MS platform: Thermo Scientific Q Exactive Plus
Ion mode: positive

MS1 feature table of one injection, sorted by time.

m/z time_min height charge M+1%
543.8281 11.49 1.1e6 2 68
418.2618 11.49 7.8e5 - -
514.5545 11.49 6.3e5 - -
597.3475 11.49 6.2e5 - -
542.0655 11.49 4.7e5 - -
542.3158 11.49 4.7e5 - -
539.8226 11.49 4.5e5 - -
514.3032 11.49 4.5e5 2 46
540.0735 11.49 4.1e5 - -
792.8039 11.49 4.0e5 - -
544.5801 11.49 3.9e5 - -
546.3219 11.49 3.9e5 - -
621.1248 11.50 1.7e6 - -
620.8739 11.50 1.4e6 2 82
555.0858 11.50 1.3e6 2 43
513.1361 11.50 1.0e6 - -
555.3368 11.50 8.3e5 - -
694.4012 11.50 6.7e5 - -
616.8687 11.50 6.1e5 - -
608.3551 11.50 6.0e5 - -
593.0916 11.50 6.0e5 1 33
525.5610 11.50 6.0e5 - -
621.6263 11.50 5.4e5 - -
553.3212 11.50 5.4e5 - -
525.3100 11.50 5.3e5 2 61
597.0971 11.50 5.2e5 2 86
557.5793 11.50 4.9e5 - -
550.5784 11.50 4.7e5 - -
601.3537 11.50 4.4e5 - -
616.6174 11.50 4.3e5 2 94
612.6112 11.50 4.2e5 - -
608.1039 11.50 4.1e5 2 118
508.1806 11.51 3.6e6 1 23
643.1377 11.51 2.2e6 - -
491.1542 11.51 2.0e6 - -
632.1311 11.51 1.9e6 2 42
576.8475 11.51 1.6e6 2 79
631.8804 11.51 1.5e6 2 107
588.1052 11.51 1.5e6 - -
587.8542 11.51 1.5e6 - -
642.8866 11.51 1.5e6 2 107
547.3228 11.51 1.0e6 2 55
92.0368 11.51 9.9e5 - -
536.5672 11.51 8.4e5 - -
602.3552 11.51 8.1e5 - -
643.6392 11.51 7.8e5 - -
626.1116 11.51 7.6e5 1 29
571.0786 11.51 7.4e5 1 35
572.8424 11.51 7.2e5 - -
645.8809 11.51 7.2e5 2 79
547.5735 11.51 7.1e5 - -
561.8363 11.51 7.1e5 - -
627.8744 11.51 7.0e5 - -
568.3341 11.51 6.9e5 - -
577.6000 11.51 6.6e5 - -
731.4104 11.51 6.6e5 - -
572.5917 11.51 6.5e5 - -
575.3353 11.51 6.4e5 1 60
613.8639 11.51 6.3e5 - -
654.6456 11.51 6.3e5 - -
536.3153 11.51 6.2e5 2 63
619.3614 11.51 6.0e5 - -
630.3674 11.51 6.0e5 - -
583.8490 11.51 5.9e5 2 40
560.0726 11.51 5.9e5 - -
650.1379 11.51 5.9e5 - -
582.0854 11.51 5.9e5 2 45
634.3730 11.51 5.6e5 - -
568.5856 11.51 5.6e5 - -
641.3739 11.51 5.5e5 - -
570.8275 11.51 5.4e5 - -
630.6185 11.51 5.4e5 - -
588.6067 11.51 5.4e5 - -
638.8808 11.51 5.3e5 2 80
561.5852 11.51 5.3e5 2 89
615.1051 11.51 5.2e5 - -
557.3276 11.51 5.1e5 - -
623.6183 11.51 4.9e5 - -
575.0846 11.51 4.8e5 2 96
634.6247 11.51 4.7e5 - -
627.6236 11.51 4.7e5 2 85
638.6307 11.51 4.7e5 2 72
738.4274 11.51 4.6e5 3 99
564.0779 11.51 4.4e5 1 55
574.4154 11.51 4.4e5 - -
625.8598 11.51 4.3e5 2 76
619.1103 11.51 4.3e5 2 103
614.8532 11.51 4.2e5 2 89
603.8461 11.51 4.1e5 - -
549.0653 11.51 4.1e5 - -
649.8873 11.51 4.1e5 - -
559.8209 11.51 4.0e5 - -
654.1440 11.52 1.8e6 - -
599.1116 11.52 1.7e6 - -
665.1505 11.52 1.4e6 - -
598.8608 11.52 1.4e6 2 87
609.8674 11.52 1.3e6 2 84
664.8996 11.52 1.3e6 2 72
653.8930 11.52 1.2e6 2 115
569.5871 11.52 1.0e6 - -
675.9063 11.52 9.8e5 2 102
558.5806 11.52 9.2e5 2 38
558.3298 11.52 8.6e5 2 51
624.6194 11.52 8.0e5 - -
590.5981 11.52 6.3e5 - -
652.3807 11.52 5.9e5 - -
444.2953 11.52 5.8e5 - -
586.3413 11.52 5.7e5 1 56
583.5979 11.52 5.7e5 2 80
605.8607 11.52 5.7e5 - -
636.8663 11.52 5.6e5 2 63
590.3482 11.52 5.6e5 - -
594.6036 11.52 5.5e5 - -
665.6522 11.52 5.4e5 - -
637.1176 11.52 5.4e5 - -
601.6053 11.52 5.3e5 - -
579.3407 11.52 5.2e5 2 66
641.1229 11.52 5.2e5 - -
594.8555 11.52 5.1e5 - -
660.8943 11.52 4.6e5 - -
656.6370 11.52 4.4e5 - -
581.8338 11.52 4.3e5 2 99
605.6111 11.52 4.3e5 2 78
667.3927 11.52 4.3e5 - -
592.8404 11.52 4.0e5 - -
660.6424 11.52 4.0e5 - -
379.2951 11.54 2.4e6 1 22
676.1570 11.54 1.5e6 - -
448.3054 11.54 1.1e6 - -
483.3421 11.54 1.1e6 - -
569.3361 11.54 1.0e6 2 48
440.3215 11.54 9.2e5 1 23
591.5999 11.54 8.5e5 2 39
580.5936 11.54 8.4e5 2 39
580.3411 11.54 8.4e5 2 68
687.4142 11.54 8.1e5 - -
602.6065 11.54 7.8e5 2 46
591.3498 11.54 7.4e5 2 89
635.6264 11.54 7.4e5 - -
698.1702 11.54 7.1e5 2 68
697.9193 11.54 6.8e5 2 93
646.6327 11.54 6.7e5 - -
610.6200 11.54 6.7e5 - -
635.3782 11.54 6.4e5 2 81
676.6589 11.54 5.3e5 - -
604.0984 11.54 4.3e5 1 41
667.6436 11.54 4.2e5 - -
554.3238 11.54 3.9e5 - -
613.6132 11.55 8.7e5 - -
579.7542 11.55 7.5e5 - -
602.8572 11.55 6.2e5 - -
613.3622 11.55 6.1e5 - -
579.9546 11.55 6.1e5 - -
668.6458 11.55 5.2e5 - -
720.1834 11.55 5.1e5 - -
657.3879 11.55 5.1e5 2 97
708.9258 11.55 4.9e5 - -
731.1898 11.55 4.8e5 - -
720.4346 11.55 4.6e5 - -
668.3942 11.55 4.3e5 2 101
450.3211 11.56 1.1e6 - -
432.3106 11.56 1.0e6 - -
588.5591 11.56 7.4e5 - -
544.5329 11.56 6.8e5 - -
606.1695 11.56 6.7e5 - -
624.3675 11.56 6.3e5 2 84
597.5653 11.56 5.7e5 - -
553.1372 11.56 5.6e5 - -
553.5388 11.56 5.5e5 - -
657.6393 11.56 5.2e5 - -
597.1635 11.56 5.1e5 - -
679.6523 11.56 4.3e5 2 52
598.3497 11.56 4.2e5 - -
552.3203 11.56 4.1e5 - -
552.2071 11.58 2.4e6 1 29
557.1625 11.58 1.2e6 - -
614.9751 11.58 8.1e5 - -
632.5853 11.58 7.7e5 - -
570.9484 11.58 7.4e5 - -
597.3654 11.58 7.0e5 - -
553.3388 11.58 7.0e5 - -
535.1805 11.58 6.7e5 - -
623.7801 11.58 6.5e5 - -
561.9427 11.58 6.1e5 - -
615.1755 11.58 6.1e5 - -
579.5536 11.58 6.0e5 - -
562.1433 11.58 5.9e5 - -
588.7595 11.58 5.7e5 - -
632.7861 11.58 5.5e5 - -
562.3453 11.58 5.4e5 - -
605.9689 11.58 4.0e5 - -
110.0199 11.59 2.0e6 - -
650.1958 11.59 5.7e5 - -
606.3707 11.59 5.4e5 - -
623.9809 11.59 5.3e5 - -
641.5913 11.59 5.1e5 - -
650.3972 11.59 4.5e5 - -
623.5795 11.59 4.3e5 - -
614.7742 11.59 4.2e5 - -
659.2013 11.59 4.2e5 - -
641.3922 11.60 5.1e5 - -
573.7450 11.60 4.5e5 - -
582.5501 11.60 4.1e5 - -
667.8062 11.60 4.0e5 - -
641.1896 11.60 3.9e5 - -
564.9398 11.60 3.9e5 - -
345.0605 11.62 2.4e6 - -
990.5253 11.62 8.4e5 1 56
582.3486 11.62 4.1e5 - -
600.1604 11.62 3.9e5 - -
596.2333 11.63 2.2e6 1 32
601.1878 11.63 7.5e5 1 32
610.8761 11.63 4.3e5 - -
626.5761 11.63 4.2e5 - -
633.0550 11.63 4.1e5 3 57
589.0294 11.63 4.1e5 - -
260.2585 11.64 1.3e6 - -
392.2875 11.64 9.6e5 - -
309.1334 11.66 9.6e5 - -
640.2603 11.67 1.3e6 1 33
316.2487 11.67 6.3e5 - -
973.5000 11.68 6.3e5 1 53
684.2862 11.71 1.6e6 1 31
728.3117 11.74 2.1e6 1 35
274.2741 11.74 4.2e5 - -
772.3377 11.75 1.7e6 1 42
816.3639 11.77 1.5e6 1 42
110.0200 11.78 2.8e6 - -
389.2686 11.78 1.8e6 1 27
424.3056 11.78 1.6e6 1 28
353.2476 11.78 1.4e6 1 27
344.1891 11.78 9.6e5 - -
371.2582 11.78 5.8e5 - -
860.3905 11.79 1.3e6 1 42
904.4167 11.80 1.1e6 1 46
417.1994 11.80 6.7e5 - -
786.3169 11.80 4.1e5 1 37
948.4427 11.81 9.3e5 1 53
542.2889 11.81 4.6e5 - -
830.3433 11.81 4.1e5 1 39
943.5250 11.83 1.0e6 1 51
439.2123 11.83 9.2e5 2 45
992.4684 11.83 7.5e5 1 53
461.2252 11.84 1.2e6 - -
1036.4945 11.84 5.3e5 1 56
549.2772 11.85 2.6e6 2 52
113.9636 11.85 2.3e6 - -
483.2381 11.85 1.2e6 2 51
540.7640 11.85 8.2e5 2 50
554.2640 11.85 6.8e5 2 68
532.2506 11.85 6.5e5 2 60
510.2378 11.85 5.2e5 2 45
474.7250 11.85 4.9e5 - -
593.3036 11.87 3.0e6 2 64
615.3166 11.87 3.0e6 2 57
571.2904 11.87 3.0e6 2 65
412.2901 11.87 2.0e6 1 20
527.2641 11.87 1.6e6 2 55
505.2512 11.87 1.4e6 2 60
584.7905 11.87 9.8e5 2 56
562.7774 11.87 9.4e5 2 50
598.2897 11.87 6.6e5 2 61
576.2773 11.87 6.2e5 2 61
395.2637 11.87 6.0e5 1 22
518.7511 11.87 5.0e5 - -
496.7379 11.87 4.8e5 - -
659.3427 11.88 2.5e6 2 66
637.3298 11.88 2.3e6 2 69
681.3558 11.88 2.1e6 2 68
575.3717 11.88 8.7e5 - -
606.8035 11.88 8.1e5 2 66
628.8162 11.88 6.8e5 2 67
672.8427 11.88 5.9e5 - -
642.3156 11.88 4.7e5 - -
620.3035 11.88 4.7e5 2 73
558.3456 11.88 4.5e5 - -
540.3348 11.88 4.4e5 - -
725.3814 11.89 1.7e6 2 71
703.3684 11.89 1.6e6 2 71
747.3947 11.89 1.2e6 2 87
769.4072 11.89 1.1e6 2 62
578.2802 11.89 9.0e5 2 54
556.2670 11.89 7.7e5 2 53
250.1776 11.89 7.3e5 - -
490.2275 11.89 5.9e5 - -
650.8298 11.89 5.6e5 2 79
512.2407 11.89 5.5e5 - -
694.8559 11.89 5.4e5 - -
716.8684 11.89 4.7e5 - -
406.3522 11.89 4.5e5 - -
664.3281 11.89 4.2e5 2 75
362.3261 11.91 2.0e6 - -
600.2928 11.91 7.8e5 2 80
791.4206 11.91 7.7e5 - -
622.3067 11.91 7.0e5 2 67
813.4324 11.91 7.0e5 2 95
835.4464 11.91 6.6e5 2 81
534.2537 11.91 6.1e5 2 56
592.3259 11.92 8.7e5 - -
636.3507 11.92 8.2e5 - -
644.3181 11.92 6.1e5 - -
768.7646 11.92 4.3e5 - -
577.6515 11.93 8.0e5 3 75
622.0120 11.93 7.9e5 - -
607.3360 11.93 7.9e5 3 55
665.7028 11.93 7.4e5 - -
562.9763 11.93 7.2e5 3 86
651.0284 11.93 7.0e5 3 118
666.3323 11.93 5.8e5 2 72
669.3871 11.93 5.0e5 - -
724.4031 11.93 4.6e5 - -
710.3978 11.93 4.4e5 - -
695.7231 11.93 4.0e5 - -
680.7139 11.95 5.2e5 - -
613.8497 11.95 4.2e5 - -
647.3724 11.96 1.1e6 - -
483.3521 11.96 1.1e6 - -
603.3476 11.96 9.4e5 - -
694.8944 11.96 7.2e5 - -
636.1162 11.96 5.1e5 - -
621.6777 11.97 1.4e6 - -
626.3375 11.97 1.3e6 - -
514.3579 11.97 1.3e6 - -
735.4239 11.97 1.2e6 - -
685.0373 11.97 9.1e5 3 179
611.9963 11.97 8.8e5 - -
713.9123 11.97 8.6e5 - -
672.6286 11.97 8.5e5 - -
568.2022 11.97 7.9e5 - -
342.2635 11.97 6.0e5 - -
127.0388 11.97 5.9e5 - -
656.1797 11.97 4.8e5 - -
584.5774 11.97 4.7e5 - -
641.0125 11.98 1.4e6 3 64
441.3722 11.98 1.4e6 - -
446.7100 11.98 1.0e6 - -
650.6172 11.98 7.6e5 - -
758.7506 11.98 7.5e5 - -
423.3612 11.98 7.2e5 - -
99.0117 11.98 4.5e5 - -
110.5215 12.00 1.0e6 - -
632.4570 12.00 6.6e5 - -
710.8606 12.00 5.7e5 - -
662.3888 12.00 4.7e5 - -
97.4242 12.01 1.2e6 - -
99.0133 12.01 9.6e5 - -
440.2848 12.01 5.0e5 - -
338.2166 12.04 1.6e6 - -
101.0594 12.04 6.1e5 - -
302.2684 12.05 1.6e6 - -
110.5213 12.05 1.0e6 - -
682.3905 12.05 5.4e5 - -
409.2789 12.06 5.7e5 - -
435.3106 12.06 5.2e5 - -
767.4563 12.07 2.4e6 - -
426.3053 12.07 2.3e6 1 18
339.2677 12.07 1.4e6 - -
577.3332 12.07 7.2e5 - -
650.2973 12.07 6.9e5 - -
609.2706 12.07 6.8e5 - -
107.0853 12.07 6.2e5 - -
439.3562 12.07 5.6e5 - -
537.3413 12.07 4.9e5 - -
457.3234 12.07 4.6e5 - -
135.0801 12.09 1.9e6 - -
403.3200 12.09 1.7e6 1 29
385.3095 12.09 1.2e6 - -
456.3675 12.10 1.2e6 - -
479.3366 12.10 4.9e5 2 80
501.3497 12.10 4.8e5 2 53
225.1959 12.10 4.6e5 - -
498.3626 12.11 1.1e6 1 26
353.2471 12.11 4.2e5 - -
583.2541 12.13 2.0e6 - -
450.3779 12.13 8.6e5 - -
386.2894 12.14 1.7e6 - -
200.9954 12.14 8.1e5 - -
254.2475 12.14 5.6e5 - -
410.2740 12.14 4.4e5 - -
629.3134 12.15 4.0e5 - -
111.5215 12.17 4.5e5 - -
99.0135 12.18 1.2e6 - -
332.3155 12.19 2.2e6 - -
110.5215 12.19 1.4e6 - -
314.1748 12.19 7.1e5 - -
425.3772 12.21 2.2e6 - -
407.3670 12.21 1.3e6 - -
607.3001 12.21 4.5e5 - -
97.4239 12.22 1.1e6 - -
410.2888 12.22 8.5e5 - -
371.2573 12.22 6.9e5 - -
712.3970 12.22 4.9e5 - -
115.0945 12.22 4.8e5 - -
753.4282 12.22 4.5e5 - -
92.8443 12.23 3.1e6 - -
90.9509 12.23 3.0e6 - -
92.7312 12.23 2.6e6 - -
504.2397 12.23 2.5e6 1 31
800.5734 12.23 2.5e6 - -
91.0540 12.23 2.3e6 - -
